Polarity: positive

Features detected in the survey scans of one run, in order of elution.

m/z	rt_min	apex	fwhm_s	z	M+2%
621.611	15.19	3.1e1	4	-	-
611.635	15.19	2.4e1	2	-	-
555.574	15.19	1.9e1	6	-	-
101.966	15.19	1.9e1	3	-	-
617.582	15.19	1.9e1	7	-	-
124.961	15.19	1.8e1	9	-	-
302.897	15.19	1.3e1	4	-	-
520.477	15.20	5.6e1	13	-	-
560.506	15.20	5.5e1	7	1	-
604.579	15.20	5.0e1	5	-	-
551.530	15.20	4.1e1	7	-	-
686.651	15.20	2.6e1	5	-	-
145.958	15.20	4.8e1	4	-	-
100.956	15.20	2.7e1	8	-	-
645.618	15.20	2.6e1	3	-	-
482.462	15.21	4.5e1	11	-	-
648.630	15.21	3.9e1	2	-	-
532.490	15.21	3.6e1	6	-	-
586.531	15.21	3.6e1	7	-	-
117.958	15.21	2.3e1	10	-	-
871.477	15.21	1.1e1	4	-	-
369.297	15.22	5.4e1	7	-	-
546.500	15.22	4.9e1	12	-	-
558.503	15.22	3.9e1	11	-	-
616.577	15.22	3.8e1	12	-	-
674.658	15.22	3.0e1	8	-	-
614.571	15.22	2.8e1	10	-	-
504.454	15.22	2.3e1	5	-	-
659.612	15.22	2.1e1	5	-	-
616.426	15.22	1.9e1	3	-	-
673.658	15.22	1.8e1	6	-	-
540.545	15.23	5.6e1	6	-	-
646.622	15.23	4.3e1	7	-	-
515.349	15.23	4.1e1	10	-	-
146.976	15.23	3.8e1	25	-	-
572.513	15.23	3.7e1	12	-	-
702.693	15.23	1.5e1	4	-	-
566.556	15.24	6.5e1	9	-	-
618.583	15.24	5.0e1	6	-	-
596.595	15.24	4.1e1	4	-	-
